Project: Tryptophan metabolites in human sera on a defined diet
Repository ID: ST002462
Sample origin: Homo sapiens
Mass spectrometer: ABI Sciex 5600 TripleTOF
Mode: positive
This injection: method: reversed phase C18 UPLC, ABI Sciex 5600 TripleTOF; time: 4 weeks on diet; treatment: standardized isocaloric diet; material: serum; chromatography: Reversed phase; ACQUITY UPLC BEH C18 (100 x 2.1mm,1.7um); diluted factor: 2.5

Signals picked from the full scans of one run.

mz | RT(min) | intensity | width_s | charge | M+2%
116.984 | 7.06 | 8.5e1 | 23 | - | -
158.134 | 7.06 | 8.3e1 | 18 | - | -
184.905 | 7.06 | 8.0e1 | 23 | - | -
103.964 | 7.06 | 8.0e1 | 85 | - | -
199.191 | 7.06 | 7.4e1 | 23 | - | -
185.002 | 7.06 | 7.1e1 | 21 | - | -
101.068 | 7.06 | 6.6e1 | 34 | - | -
154.983 | 7.06 | 6.5e1 | 34 | - | -
102.021 | 7.06 | 6.1e1 | 69 | - | -
153.142 | 7.09 | 3.1e2 | 9 | - | -
135.129 | 7.09 | 1.6e2 | 9 | - | -
235.121 | 7.09 | 1.2e2 | 34 | - | -
265.134 | 7.09 | 8.5e1 | 14 | - | -
225.282 | 7.09 | 7.9e1 | 25 | - | -
98.068 | 7.09 | 4.8e1 | 23 | - | -
303.921 | 7.13 | 1.5e2 | 16 | - | -
132.114 | 7.13 | 7.9e1 | 21 | - | -
151.937 | 7.13 | 5.8e1 | 18 | - | -
301.153 | 7.17 | 7.1e2 | 11 | - | -
229.166 | 7.17 | 2.9e2 | 21 | - | -
213.135 | 7.17 | 1.5e2 | 28 | - | -
258.913 | 7.17 | 1.3e2 | 25 | - | -
268.134 | 7.17 | 7.4e1 | 18 | - | -
132.975 | 7.17 | 6.2e1 | 23 | - | -
160.980 | 7.17 | 6.2e1 | 28 | - | -
196.932 | 7.17 | 5.6e1 | 30 | - | -
79.004 | 7.17 | 5.1e1 | 30 | - | -
181.117 | 7.21 | 7.1e2 | 12 | - | -
124.976 | 7.21 | 6.0e2 | 48 | - | -
391.277 | 7.21 | 5.5e2 | 18 | - | -
122.107 | 7.21 | 4.4e2 | 32 | - | -
353.357 | 7.21 | 3.2e2 | 14 | - | -
199.114 | 7.21 | 3.1e2 | 9 | - | -
159.979 | 7.21 | 2.7e2 | 32 | - | -
117.969 | 7.21 | 2.5e2 | 9 | - | -
369.293 | 7.21 | 2.4e2 | 18 | - | -
218.045 | 7.21 | 2.0e2 | 11 | - | -
235.018 | 7.21 | 1.9e2 | 18 | - | -
108.090 | 7.21 | 1.8e2 | 25 | - | -
355.153 | 7.21 | 1.8e2 | 30 | - | -
150.144 | 7.21 | 1.7e2 | 11 | - | -
178.103 | 7.21 | 1.6e2 | 11 | - | -
159.130 | 7.21 | 1.5e2 | 7 | - | -
369.399 | 7.21 | 1.3e2 | 23 | - | -
305.190 | 7.21 | 1.3e2 | 18 | - | -
170.098 | 7.21 | 1.1e2 | 14 | - | -
85.947 | 7.21 | 1.1e2 | 48 | - | -
102.962 | 7.21 | 1.1e2 | 18 | - | -
200.114 | 7.21 | 1.0e2 | 28 | - | -
172.994 | 7.21 | 1.0e2 | 34 | - | -
113.069 | 7.21 | 1.0e2 | 60 | - | -
111.089 | 7.21 | 1.0e2 | 9 | - | -
110.018 | 7.21 | 9.4e1 | 30 | - | -
86.067 | 7.21 | 9.4e1 | 37 | - | -
113.116 | 7.21 | 9.0e1 | 37 | - | -
148.949 | 7.21 | 7.8e1 | 14 | - | -
132.015 | 7.21 | 6.9e1 | 44 | - | -
233.002 | 7.25 | 6.4e2 | 9 | 1 | -
97.974 | 7.25 | 3.9e2 | 34 | - | -
96.052 | 7.25 | 7.7e1 | 21 | - | -
99.957 | 7.25 | 7.2e1 | 30 | - | -
202.130 | 7.25 | 6.3e1 | 23 | - | -
86.103 | 7.25 | 5.4e1 | 44 | - | -
98.969 | 7.29 | 5.5e2 | 37 | - | -
149.037 | 7.29 | 4.1e2 | 34 | - | -
128.963 | 7.29 | 3.5e2 | 32 | - | -
100.964 | 7.29 | 3.0e2 | 37 | - | -
156.981 | 7.29 | 2.2e2 | 41 | - | -
181.103 | 7.29 | 2.1e2 | 21 | - | -
111.973 | 7.29 | 2.0e2 | 11 | - | -
99.052 | 7.29 | 1.6e2 | 18 | - | -
172.008 | 7.29 | 1.4e2 | 32 | - | -
155.096 | 7.29 | 1.3e2 | 23 | - | -
146.946 | 7.29 | 1.3e2 | 18 | - | -
143.095 | 7.29 | 1.2e2 | 9 | - | -
139.999 | 7.29 | 1.2e2 | 37 | - | -
133.039 | 7.29 | 1.0e2 | 11 | - | -
133.941 | 7.29 | 9.0e1 | 25 | - | -
182.980 | 7.29 | 8.9e1 | 18 | - | -
121.074 | 7.29 | 5.7e1 | 28 | - | -
163.091 | 7.32 | 9.2e1 | 69 | - | -
128.082 | 7.32 | 8.0e1 | 18 | - | -
115.097 | 7.32 | 4.4e1 | 21 | - | -
153.070 | 7.36 | 1.5e2 | 11 | - | -
253.170 | 7.40 | 3.8e2 | 11 | - | -
239.161 | 7.40 | 1.1e2 | 25 | - | -
372.145 | 7.40 | 1.1e2 | 21 | - | -
83.091 | 7.44 | 7.3e2 | 9 | - | -
135.093 | 7.44 | 7.2e2 | 9 | - | -
111.089 | 7.44 | 5.0e2 | 12 | - | -
317.231 | 7.44 | 3.1e2 | 18 | - | -
139.088 | 7.44 | 2.5e2 | 14 | - | -
93.077 | 7.44 | 2.0e2 | 12 | - | -
185.110 | 7.44 | 7.9e1 | 39 | - | -
83.055 | 7.52 | 7.2e2 | 11 | - | -
237.136 | 7.52 | 5.0e2 | 9 | - | -
179.124 | 7.52 | 4.0e2 | 11 | - | -
351.265 | 7.52 | 3.4e2 | 16 | - | -
268.182 | 7.52 | 2.6e2 | 30 | - | -
413.319 | 7.52 | 2.1e2 | 18 | - | -
